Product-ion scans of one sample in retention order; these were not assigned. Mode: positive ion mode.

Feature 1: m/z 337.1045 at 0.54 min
133.9658 7, 151.9923 7, 182.9593 9, 191.0287 7, 193.0761 5,
216.8665 6, 226.9788 5, 238.0369 9, 254.9966 6, 263.9249 7,
265.7888 7, 290.0164 6, 292.8989 4, 295.8824 4, 297.1344 6,
302.2714 8, 305.8820 7, 305.9084 14, 306.9391 7, 309.1351 4,
312.9303 6, 314.9684 9, 321.0364 10, 321.1197 7, 331.2168 12,
335.2254 6, 337.1049 100

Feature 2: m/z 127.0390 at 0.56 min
83.0856 5, 84.9591 27, 86.9489 6, 88.0240 5, 98.9983 5,
102.9675 9, 113.0158 6, 113.0367 11, 114.9706 3, 127.0382 100

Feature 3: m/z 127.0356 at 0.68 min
84.9589 27, 85.9653 5, 89.0089 2, 102.9688 5, 108.0416 4,
109.0627 3, 110.0332 2, 112.9782 2, 114.0233 4, 116.9735 2,
127.0383 100

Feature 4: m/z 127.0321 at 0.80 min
82.0638 9, 84.9600 100, 102.9705 25, 110.0559 7

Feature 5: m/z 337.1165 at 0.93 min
115.0735 89, 123.0679 69, 130.8902 67, 136.9364 69, 140.0668 69,
142.8615 100, 177.0209 53, 186.9405 75, 219.0710 53, 228.9984 64,
231.0007 58, 236.0486 44, 276.1272 75, 287.9250 56, 300.0832 44,
315.3634 56, 322.9860 53, 332.2241 78

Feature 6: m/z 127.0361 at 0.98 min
80.9434 5, 81.0692 4, 82.0593 4, 84.0430 8, 84.9609 15,
85.9675 7, 88.0222 4, 102.9676 5, 109.0269 6, 110.0558 4,
120.9762 4, 124.0332 4, 127.0390 100

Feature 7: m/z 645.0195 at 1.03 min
125.0274 23, 166.0079 26, 187.8979 27, 203.0506 26, 287.9222 35,
294.9601 26, 302.9448 26, 315.8584 25, 321.3377 36, 330.2588 22,
337.2102 22, 356.9260 29, 367.4202 56, 386.8738 25, 399.4019 31,
405.7726 32, 406.9741 23, 408.2180 25, 444.2357 25, 448.9686 26,
472.8314 22, 480.0362 35, 484.7067 35, 495.1232 23, 504.8654 25,
508.7676 23, 512.5549 31, 542.9528 26, 545.4236 31, 550.6260 29,
556.3151 42, 564.0081 27, 599.8909 22, 614.8986 23, 635.7995 38,
645.0132 100

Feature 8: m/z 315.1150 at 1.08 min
105.0323 6, 132.9945 12, 149.0593 100, 150.0626 27, 176.0940 10,
204.9843 5, 209.0436 11, 211.0780 6, 218.0148 10, 224.9279 7,
225.0381 6, 226.9153 6, 234.8344 5, 241.0166 5, 245.0436 6,
247.0837 8, 252.8961 6, 253.2552 8, 271.1308 10, 275.1518 7,
277.2212 7, 298.9785 6, 299.2598 9

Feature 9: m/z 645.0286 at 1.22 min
107.0494 81, 164.9774 58, 209.0784 52, 260.9635 71, 329.9966 97,
356.9833 74, 357.1948 71, 357.2317 97, 389.0313 65, 424.9633 71,
435.1241 94, 462.9934 68, 463.8858 52, 505.4272 77, 517.2156 71,
518.0812 68, 525.4139 55, 529.1082 87, 529.3631 81, 530.8976 65,
547.0061 100, 622.0479 58, 624.9146 61

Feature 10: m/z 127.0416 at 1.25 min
84.9587 16, 102.9579 3, 102.9704 6, 127.0387 100

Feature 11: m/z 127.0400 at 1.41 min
80.9474 4, 84.9584 55, 85.9641 4, 99.0072 8, 102.9694 16,
110.0576 4, 113.9701 4, 120.9691 4, 127.0380 100

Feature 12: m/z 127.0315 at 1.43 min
82.0615 11, 84.9351 12, 84.9592 100, 85.9611 14, 98.9972 15,
102.9410 11, 102.9696 27, 105.0125 16, 109.9980 10, 120.9741 9

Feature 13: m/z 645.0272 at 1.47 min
264.9909 25, 275.8622 36, 340.2228 25, 350.9409 32, 356.1055 27,
390.3492 37, 404.8908 32, 409.0215 33, 423.1732 28, 453.0976 37,
456.0367 33, 463.9340 39, 479.9176 32, 482.5035 33, 510.1002 23,
516.9636 59, 520.9955 31, 524.7490 52, 532.8857 36, 540.8934 36,
541.0054 27, 558.9705 37, 559.9562 32, 562.2266 37, 573.1245 29,
581.1118 37, 588.0073 23, 595.6138 32, 633.9237 21, 641.8364 25,
645.0205 100

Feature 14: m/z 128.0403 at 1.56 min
106.9633 28, 118.0199 55, 128.0412 100

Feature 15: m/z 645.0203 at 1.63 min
242.8289 63, 248.8380 68, 298.1033 55, 327.1584 66, 334.2773 66,
350.8054 76, 350.8659 45, 354.8066 58, 361.2496 45, 379.7259 68,
388.3999 61, 396.9819 50, 402.3203 61, 405.8852 82, 411.9648 42,
422.7872 50, 429.1681 58, 435.8680 58, 461.0546 71, 465.3571 42,
466.1843 45, 466.9400 82, 472.3492 42, 477.6702 84, 496.0529 55,
504.4028 61, 509.5638 79, 510.6587 50, 518.7436 79, 561.0834 47,
582.0571 50, 583.5073 68, 597.0880 45, 610.7496 97, 630.9695 100

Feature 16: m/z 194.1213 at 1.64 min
89.0964 85, 94.9809 46, 97.9908 50, 107.0456 67, 115.9998 48,
128.0243 77, 133.0936 79, 135.0411 100, 141.9722 50, 151.9399 33,
153.1226 58, 156.0542 54, 170.9805 54, 171.9623 50, 174.0391 75,
182.0345 50

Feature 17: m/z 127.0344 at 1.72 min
84.9600 100, 102.9604 13, 104.8828 9

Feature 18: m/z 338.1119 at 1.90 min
81.0690 21, 119.9600 23, 177.0202 27, 177.9801 35, 178.9133 31,
187.0447 37, 196.9565 32, 204.1431 44, 224.8824 29, 235.0108 23,
245.9024 37, 259.0691 47, 270.8777 23, 278.2440 53, 299.1548 31,
310.8438 25, 310.9242 29, 313.9276 37, 314.1121 40, 315.8618 23,
331.2168 100, 331.8614 29, 336.1930 23

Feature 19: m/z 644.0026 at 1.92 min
134.9982 11, 138.0572 6, 149.0620 8, 154.9307 8, 208.9868 5,
305.9237 11, 335.1839 5, 337.1095 6, 356.0534 6, 370.7926 7,
380.9298 5, 388.3618 9, 394.4179 9, 417.0398 7, 417.4536 6,
430.8895 6, 444.9915 8, 458.8610 9, 473.9842 9, 479.2005 6,
489.9883 8, 492.8509 6, 492.8774 11, 502.9247 8, 516.0184 9,
547.9861 9, 596.3984 7, 596.9096 9, 596.9722 5, 603.0186 6,
622.0298 8, 626.0687 7, 628.7328 6, 644.0103 100

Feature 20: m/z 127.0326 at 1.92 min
84.9589 100, 102.9722 38, 120.9822 27

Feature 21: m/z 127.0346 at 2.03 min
84.9594 100, 85.9639 9, 97.0266 5, 97.0515 6, 102.9290 6,
102.9706 42, 108.0406 6, 115.0041 6, 120.9793 5

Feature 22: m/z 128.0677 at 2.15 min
83.0888 88, 84.0786 76, 86.9573 74, 90.9470 53, 99.0413 88,
115.0257 100

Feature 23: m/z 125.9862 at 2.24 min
84.9590 100, 97.0061 5, 102.9721 16

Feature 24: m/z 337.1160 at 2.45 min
141.0477 66, 149.0611 74, 164.9840 58, 165.0667 50, 168.0014 79,
173.0895 53, 177.0162 55, 185.0128 42, 192.0506 79, 193.0854 45,
195.0643 53, 205.1612 100, 217.9922 74, 231.9369 63, 241.0068 79,
242.8779 76, 247.0644 47, 256.9204 47, 278.9469 84, 290.9787 68,
302.8954 66, 319.1928 61, 335.1383 45

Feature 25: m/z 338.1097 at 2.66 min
163.0100 39, 177.0188 22, 185.0279 17, 185.0536 26, 197.9313 29,
215.0152 21, 244.8695 22, 244.9571 21, 250.0638 25, 254.9671 18,
258.9614 20, 268.1092 31, 277.9178 21, 279.0375 34, 288.1690 27,
292.8982 36, 294.9117 19, 296.9514 19, 305.2204 25, 308.1434 25,
308.8976 29, 310.0923 23, 329.2095 22, 329.6738 27, 331.2083 29,
338.1095 100

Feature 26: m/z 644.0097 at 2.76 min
103.0460 6, 209.0686 9, 281.0076 6, 282.0052 10, 292.0535 6,
298.8784 6, 311.1386 6, 323.9725 7, 327.9832 7, 349.1707 6,
357.2178 10, 366.9235 6, 404.9895 9, 422.8228 6, 427.5148 6,
444.3503 13, 472.9900 10, 482.8698 6, 483.0482 7, 483.9112 7,
489.9616 8, 502.3951 6, 523.1655 7, 524.0093 7, 539.9994 6,
540.2965 8, 552.4745 10, 553.4627 7, 557.4802 6, 561.3339 7,
596.9979 10, 599.0269 7, 609.3008 8, 622.0128 15, 624.8108 7,
644.0135 100

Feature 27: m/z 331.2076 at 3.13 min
89.0607 7, 120.9898 9, 149.0608 29, 179.0938 5, 179.1788 5,
183.0794 4, 191.0134 6, 191.9943 7, 195.0450 4, 195.1035 4,
197.0122 5, 201.0043 6, 217.9862 4, 223.0141 5, 232.9563 5,
244.9780 8, 247.0854 5, 252.9953 4, 256.0349 10, 264.9685 5,
265.0277 4, 266.9552 6, 268.0261 4, 276.9847 5, 281.0623 4,
289.1324 4, 307.0335 4, 310.0583 4, 313.1704 7, 314.2751 5,
319.1492 7, 321.0083 6, 321.9796 6, 328.9310 6, 329.1944 17,
331.2121 100

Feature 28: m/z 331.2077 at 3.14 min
101.0714 7, 105.0320 5, 124.1179 7, 140.9986 5, 149.0406 10,
149.0655 8, 174.0881 9, 174.9824 6, 184.9523 6, 189.0059 5,
201.1279 5, 207.9707 8, 219.1090 7, 226.1222 6, 232.8663 5,
248.8835 6, 248.9669 6, 249.0292 6, 252.0522 5, 258.9513 6,
261.9333 9, 263.0759 8, 264.1544 5, 269.1427 5, 271.1501 6,
272.0023 7, 272.0915 5, 284.0177 6, 291.0144 5, 297.0921 5,
302.0494 5, 303.0167 6, 306.0405 8, 316.9094 6, 329.1949 41,
331.2089 100

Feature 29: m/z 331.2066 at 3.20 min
105.0323 11, 117.9981 5, 149.0585 11, 152.0255 5, 159.0006 3,
192.1155 5, 193.0711 5, 210.9257 6, 215.0202 4, 226.9578 4,
245.9436 5, 245.9794 4, 248.0318 4, 260.1246 4, 262.1299 6,
266.9079 5, 285.0785 5, 303.1932 3, 307.0639 4, 315.1927 4,
329.1903 10, 331.2048 100

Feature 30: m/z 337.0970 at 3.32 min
100.9986 76, 115.9548 71, 119.0478 76, 135.0123 100, 136.9316 50,
142.0796 53, 149.1332 68, 173.1312 91, 194.9020 59, 201.0114 88,
218.0859 71, 236.1166 85, 254.9555 65, 266.9335 53, 273.0060 68,
295.2627 71, 309.2202 76, 311.9559 74, 316.0321 53, 323.8987 100,
330.9594 74, 331.2221 82, 332.2179 50

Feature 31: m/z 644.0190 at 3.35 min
132.0332 38, 152.0704 29, 170.9988 47, 185.1201 43, 192.0993 43,
228.8970 29, 239.0487 28, 288.8701 31, 292.9716 28, 299.1315 28,
308.9349 32, 330.0006 28, 337.2116 57, 378.9959 37, 393.0277 100,
420.5149 32, 432.4916 43, 436.9022 37, 446.2093 44, 450.7861 32,
454.1795 34, 465.8387 31, 472.9700 43, 487.9292 43, 492.7365 32,
509.8631 51, 520.0962 31, 526.9810 37, 528.0452 31, 538.8687 37,
559.1937 29, 565.6066 31, 575.0106 51, 583.9282 40, 601.4577 34,
628.7878 41

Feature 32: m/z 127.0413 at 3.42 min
84.9589 89, 102.9687 11, 110.0595 7, 120.9735 6, 124.0382 11,
127.0374 100

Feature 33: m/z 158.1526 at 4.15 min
74.9315 7, 102.0878 8, 106.9898 5, 133.9666 6, 135.9700 6,
139.1159 9, 151.9783 7, 152.0217 9, 152.9979 6, 158.1537 100

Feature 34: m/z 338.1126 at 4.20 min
123.0465 18, 123.1176 17, 141.9884 23, 159.0029 32, 180.1400 38,
192.9543 20, 196.1129 20, 196.9842 51, 198.1482 31, 201.9319 24,
214.9159 16, 221.0825 24, 221.1097 26, 244.1261 27, 250.9459 21,
254.9922 16, 258.9752 15, 262.9130 24, 263.9700 18, 273.0358 16,
275.1803 24, 279.1957 16, 285.1813 24, 295.0104 15, 296.9647 15,
298.9195 24, 301.0891 37, 307.0355 16, 307.9821 26, 313.0511 17,
313.2088 17, 315.0419 15, 328.1276 27, 331.2066 19, 333.0737 27,
338.1106 100

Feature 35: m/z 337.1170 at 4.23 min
111.8427 52, 145.0868 32, 148.0907 38, 164.1468 56, 180.1385 100,
181.0891 46, 184.9991 52, 231.0897 60, 233.0876 34, 242.1039 50,
249.2011 86, 253.8945 52, 261.0760 36, 264.1253 34, 266.1115 36,
269.0208 38, 273.9488 70, 275.2482 48, 279.0790 44, 279.1548 40,
294.9282 40, 304.8085 72, 305.0522 34, 315.1662 44, 328.9482 66,
329.1785 60, 331.1381 52, 331.2220 56, 335.2180 36

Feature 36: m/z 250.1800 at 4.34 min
84.9589 5, 86.9918 4, 102.9711 4, 125.0938 4, 134.0424 5,
141.1029 5, 153.0302 4, 179.0065 4, 184.9521 6, 185.0223 4,
188.0334 5, 191.1177 4, 207.0625 4, 212.9591 4, 213.8668 6,
215.1037 4, 216.0614 5, 216.9831 4, 217.1242 4, 218.1047 4,
221.0065 4, 222.9689 5, 226.9580 5, 228.0665 4, 231.0694 5,
231.1558 4, 232.0240 4, 233.0786 5, 233.1167 4, 233.9950 4,
237.9602 6, 238.0894 4, 240.1209 4, 240.9105 5, 243.0557 6,
250.1777 100

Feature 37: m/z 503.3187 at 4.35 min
135.1040 10, 169.1315 7, 183.0577 7, 197.0290 7, 219.1349 10,
258.8692 7, 260.9524 11, 264.9120 9, 267.0915 9, 293.9547 7,
298.8766 9, 308.0625 10, 318.9652 7, 319.9758 9, 320.0747 6,
328.0181 11, 328.8945 16, 331.1532 7, 337.1032 9, 343.0258 7,
351.9727 9, 374.7346 11, 385.2017 7, 395.9334 7, 405.0098 9,
414.8779 10, 427.1146 11, 427.2094 12, 434.0679 10, 461.0061 12,
463.0073 7, 474.9937 11, 485.0614 9, 493.8605 7, 500.3786 7,
503.3197 100

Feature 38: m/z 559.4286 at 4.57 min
112.0489 38, 117.0877 61, 153.0688 39, 173.1125 27, 175.1164 34,
193.9271 32, 217.1157 39, 232.0553 38, 233.1752 92, 246.9168 34,
252.1701 32, 255.0245 41, 259.0490 42, 261.0027 29, 269.1776 29,
300.9201 27, 314.9215 29, 318.9101 34, 327.1646 30, 329.4086 41,
341.8605 66, 355.3049 42, 382.8564 33, 390.2146 28, 447.0438 33,
461.5281 38, 485.3893 35, 497.4468 37, 499.9048 27, 501.0865 32,
502.0233 42, 534.0534 30, 538.9854 28, 541.4030 100, 543.4058 27,
559.4232 27

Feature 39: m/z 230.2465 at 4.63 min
115.9537 6, 116.9993 5, 156.9748 8, 160.0515 5, 162.0053 7,
171.0307 7, 177.0540 6, 184.1152 5, 188.0661 4, 189.9493 8,
193.8153 9, 194.0012 7, 212.2371 6, 230.2455 100

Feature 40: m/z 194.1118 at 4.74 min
86.9711 28, 102.9590 23, 135.0459 100, 136.0399 20, 149.0109 33,
154.9466 26, 154.9638 28, 172.0243 20, 181.0592 34

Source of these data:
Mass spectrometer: impact
Study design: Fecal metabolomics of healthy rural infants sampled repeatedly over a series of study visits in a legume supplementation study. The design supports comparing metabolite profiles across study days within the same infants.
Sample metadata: run type: blank; method: C18 reverse phase, ESI positive, Maxis Impact HD
Title: Malawi Legume Study
Keywords: Stool, metabolomics
Accession: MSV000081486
